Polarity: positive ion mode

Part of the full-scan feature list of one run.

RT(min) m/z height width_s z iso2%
17.72 534.501 3.1e1 21 - -
17.72 718.724 2.9e1 6 - -
17.72 532.486 2.5e1 5 - -
17.72 584.504 1.9e1 4 - -
17.73 672.641 4.3e1 4 - -
17.73 582.606 4.1e1 2 - -
17.73 479.433 1.7e1 4 - -
17.73 674.536 1.4e1 3 - -
17.74 607.604 4.4e1 4 - -
17.74 574.531 4.0e1 7 - -
17.74 560.518 3.5e1 7 - -
17.74 553.550 3.2e1 5 - -
17.74 661.658 3.1e1 7 - -
17.74 628.586 2.9e1 4 - -
17.74 691.684 2.5e1 3 - -
17.74 129.989 2.4e1 4 - -
17.74 545.485 2.3e1 6 - -
17.74 714.690 2.2e1 14 - -
17.74 497.484 2.1e1 4 - -
17.74 756.738 1.5e1 5 - -
17.74 406.343 1.3e1 8 - -
17.75 596.620 6.1e1 5 - -
17.75 564.558 5.0e1 4 - -
17.75 646.628 4.5e1 7 - -
17.75 551.543 3.2e1 5 - -
17.75 559.498 2.9e1 5 - -
17.75 712.684 1.9e1 5 - -
17.75 229.143 1.6e1 7 - -
17.76 624.656 5.0e1 5 - -
17.76 550.538 4.7e1 6 - -
17.76 616.579 4.4e1 7 - -
17.76 676.686 4.3e1 6 - -
17.76 633.616 3.8e1 11 - -
17.76 273.172 3.2e1 4 - -
17.76 507.465 2.7e1 2 - -
17.76 452.414 1.2e1 4 - -
17.77 579.572 3.2e1 3 - -
17.77 549.518 3.2e1 5 - -
17.77 614.575 2.9e1 9 - -
17.77 494.470 2.1e1 6 - -
17.78 644.606 3.9e1 3 - -
17.78 646.638 4.9e1 3 - -
17.78 562.529 4.3e1 3 - -
17.78 563.522 3.1e1 4 - -
17.78 637.650 2.3e1 3 - -
17.78 147.991 1.5e1 4 - -
17.78 157.091 1.4e1 8 - -
17.79 576.554 3.8e1 4 - -
17.79 548.522 3.3e1 2 - -
17.79 673.645 2.3e1 9 - -
17.80 487.829 4.6e1 2 - -
17.81 675.670 2.1e1 4 - -
17.81 670.648 1.8e1 4 - -
17.82 137.970 5.9e1 4 - -
17.82 375.804 5.7e1 3 - -
17.82 124.963 3.2e1 7 - -
17.82 657.629 1.5e1 5 - -
17.83 262.867 4.6e1 5 - -
17.84 508.714 2.7e1 4 - -
17.85 516.758 1.3e1 5 - -
17.85 372.818 1.2e1 5 - -
17.86 254.917 5.7e1 4 - -
17.86 130.008 1.8e1 6 - -
17.87 446.727 2.4e1 5 - -
17.87 392.795 1.3e1 3 - -
17.88 239.894 4.9e1 7 - -
17.89 239.898 5.2e1 3 - -
17.89 253.907 4.6e1 3 - -
17.89 358.814 4.4e1 6 - -
17.89 133.933 3.6e1 3 - -
17.89 214.895 2.1e1 5 - -
17.89 353.832 2.0e1 3 - -
17.89 506.714 1.1e1 4 - -
17.89 174.959 4.9e1 4 - -
17.89 201.978 3.0e1 4 - -
17.89 283.919 2.0e1 5 - -
17.89 410.778 1.9e1 4 - -
17.89 289.889 1.2e1 5 - -
17.90 160.961 2.4e1 4 - -
17.90 125.968 1.8e1 4 - -
17.91 156.967 3.7e1 4 - -
17.91 137.990 2.4e1 4 - -
17.91 203.982 1.4e1 4 - -
17.91 149.994 1.2e1 5 - -
17.92 454.788 1.8e1 3 - -
17.93 183.990 2.8e1 7 - -
17.94 114.972 5.7e1 9 - -
17.94 145.939 3.2e1 6 - -
17.94 140.997 1.9e1 6 - -
17.94 451.784 1.7e1 5 - -
17.94 297.891 1.2e1 5 - -
17.94 110.521 4.0e1 15 - -
17.94 494.814 3.1e1 9 - -
17.94 109.022 2.4e1 9 - -
17.94 184.996 2.0e1 6 - -
17.94 127.974 1.4e1 7 - -
17.94 306.898 1.3e1 4 - -
17.94 163.997 1.3e1 9 - -
17.95 171.998 4.9e1 16 - -
17.95 146.977 2.9e1 4 - -
17.95 512.833 2.7e1 4 - -
17.95 131.977 2.0e1 6 - -
17.95 176.974 1.4e1 5 - -
17.97 112.961 4.5e1 15 - -
17.98 301.897 1.9e1 3 - -
17.99 148.973 1.3e1 4 - -
18.00 263.872 4.1e1 7 - -
18.00 136.464 2.0e1 13 - -
18.00 364.784 1.3e1 4 - -
18.00 259.891 4.8e1 4 - -
18.00 238.375 1.6e1 3 - -
18.01 299.913 3.2e1 4 - -
18.01 156.972 2.8e1 8 - -
18.01 270.895 2.7e1 4 - -
18.01 509.724 2.3e1 6 - -
18.01 111.519 1.3e1 3 - -
18.01 125.970 1.1e1 5 - -
18.01 470.816 1.1e1 4 - -
18.03 184.988 2.6e1 8 - -
18.04 109.023 1.3e1 3 - -
18.05 406.797 2.1e1 3 - -
18.05 289.882 1.4e1 3 - -
18.05 158.009 1.5e1 4 - -
18.05 139.003 1.4e1 5 - -
18.05 217.871 1.2e1 3 - -
18.06 115.969 4.1e1 11 - -
18.06 263.875 3.6e1 6 - -
18.06 451.800 1.9e1 5 - -
18.06 421.806 1.2e1 5 - -
18.06 404.809 1.1e1 3 - -
18.07 172.961 1.2e1 4 - -
18.08 259.895 5.8e1 5 - -
18.08 213.895 1.2e1 3 - -
18.08 129.962 1.2e1 5 - -
18.09 147.975 2.4e1 3 - -
18.09 131.979 1.5e1 7 - -
18.09 507.722 1.1e1 6 - -
18.10 276.902 3.5e1 5 - -
18.11 509.725 2.9e1 7 - -
18.11 126.967 2.0e1 4 - -
18.12 100.510 2.5e1 12 - -
18.12 160.980 1.6e1 5 - -
18.12 176.975 1.1e1 3 - -
18.13 316.809 1.2e1 7 - -
18.14 318.798 3.8e1 6 - -
18.14 156.011 1.5e1 5 - -
18.15 126.972 1.3e1 5 - -
18.16 143.964 3.7e1 10 - -
18.18 361.799 1.7e1 3 - -
18.19 414.748 1.2e1 6 - -
18.20 140.964 2.0e1 8 - -
18.20 141.000 1.2e1 6 - -
18.21 276.903 2.8e1 3 - -
18.22 131.980 1.6e1 4 - -
18.22 263.875 3.5e1 5 - -
18.22 145.937 3.3e1 5 - -
18.24 115.974 2.7e1 5 - -
18.24 241.887 2.3e1 4 - -
18.24 112.958 1.9e1 9 - -
18.26 185.992 2.9e1 8 - -
18.29 287.896 4.4e1 6 - -
18.29 131.975 1.2e1 4 - -
18.30 118.948 1.6e1 3 - -
18.31 183.987 1.5e1 4 - -
18.31 140.958 1.4e1 3 - -
18.31 247.873 1.2e1 2 - -
18.31 184.989 1.2e1 5 - -
18.32 102.090 1.0e1 8 - -
18.34 160.988 1.2e1 2 - -
18.35 115.972 1.9e1 2 - -
18.35 111.021 1.5e1 6 - -
18.37 145.973 1.1e1 6 - -
18.38 156.009 1.2e1 4 - -
18.38 131.932 1.1e1 4 - -
18.38 126.976 1.0e1 3 - -
18.38 145.938 2.8e1 8 - -
18.38 201.011 1.3e1 3 - -
18.39 246.872 5.3e1 7 - -
18.39 193.927 1.7e1 6 - -
18.41 287.897 2.1e1 5 - -
18.42 135.950 2.0e1 6 - -
18.43 112.960 1.5e1 3 - -
18.43 156.968 1.2e1 4 - -
18.44 118.945 3.4e1 11 - -
18.44 263.871 2.0e1 5 - -
18.46 114.974 2.6e1 7 - -
18.46 154.972 1.5e1 5 - -
18.47 186.966 3.3e1 4 - -
18.48 246.867 3.5e1 6 - -
18.49 117.937 1.6e1 4 - -
18.52 111.972 1.4e1 8 - -
18.54 193.930 1.6e1 4 - -
18.55 263.876 1.7e1 6 - -
18.55 201.013 1.6e1 12 - -
18.56 408.797 1.6e1 6 - -
18.56 160.993 1.4e1 9 - -
18.58 130.969 3.4e1 3 - -
18.58 246.868 2.2e1 6 - -
18.58 102.099 1.6e1 4 - -
18.59 258.895 3.1e1 5 - -
18.59 186.963 2.2e1 4 1 -
18.59 115.966 1.1e1 5 - -
18.60 185.988 2.0e1 3 - -
18.60 363.796 1.2e1 5 - -
18.61 130.972 3.4e1 17 - -
18.65 139.971 3.8e1 5 - -
18.66 130.969 3.0e1 4 - -
18.67 145.933 2.9e1 9 - -
18.67 201.011 1.4e1 9 - -
18.68 155.007 2.2e1 8 - -
18.68 102.092 1.5e1 6 - -
18.69 142.967 3.5e1 5 - -
18.71 135.948 2.6e1 14 - -
18.71 163.947 1.7e1 9 - -
18.71 100.933 1.2e1 6 - -
18.71 117.934 2.8e1 6 - -
18.71 159.973 2.2e1 4 - -
18.72 107.955 1.1e1 3 - -
18.74 118.946 5.3e1 55 - -
18.76 182.978 1.9e1 7 - -
18.76 241.892 1.4e1 4 - -
18.82 241.887 1.1e1 6 - -
18.84 258.893 1.9e1 6 - -
18.84 107.953 1.2e1 7 - -
18.86 135.948 2.3e1 10 - -
18.87 146.942 2.4e1 6 - -
18.87 263.879 1.6e1 6 - -
18.87 102.094 1.6e1 7 - -
18.88 186.963 2.5e1 11 - -
18.91 142.965 3.1e1 12 - -
18.91 114.969 1.2e1 7 - -
18.93 139.971 2.8e1 5 - -
18.93 241.892 1.1e1 6 - -
18.93 128.957 2.6e1 3 - -
18.94 163.941 1.4e1 4 - -
18.95 130.971 2.6e1 7 - -
18.95 145.930 2.5e1 3 - -
18.97 258.889 1.8e1 4 - -
18.97 160.994 1.1e1 3 - -
18.98 139.966 2.0e1 13 - -
18.99 158.966 5.9e1 15 - -
18.99 100.936 1.1e1 7 - -
19.01 145.935 2.6e1 4 - -
19.03 258.894 1.6e1 6 - -
19.04 155.007 2.3e1 13 - -
19.04 163.950 1.3e1 5 - -
19.04 102.095 1.5e1 6 - -
19.05 128.957 2.8e1 7 - -
19.06 135.948 2.7e1 10 - -
19.08 185.984 1.2e1 7 - -
19.11 143.961 3.2e1 5 - -
19.11 130.971 2.9e1 9 - -
19.12 142.968 2.7e1 7 - -
19.15 128.953 2.1e1 6 - -
19.15 155.009 2.0e1 6 - -
19.17 159.968 1.1e1 6 - -
19.20 158.970 4.1e1 6 - -
19.20 139.969 2.2e1 5 - -
19.22 135.952 3.6e1 6 - -
19.22 145.934 3.5e1 3 - -
19.22 186.960 2.0e1 4 - -
19.24 117.938 2.9e1 14 - -
19.26 143.964 3.6e1 8 - -
19.27 155.011 2.2e1 3 - -
19.28 145.939 3.6e1 7 - -
19.30 163.941 1.7e1 11 - -
19.30 114.971 1.2e1 5 - -
19.32 107.956 1.4e1 4 - -
19.33 135.949 3.4e1 5 - -
19.33 107.951 1.3e1 4 - -
19.35 128.957 2.2e1 8 - -
19.37 117.942 3.2e1 6 - -
19.40 186.958 1.4e1 4 - -
19.41 114.974 1.1e1 2 - -
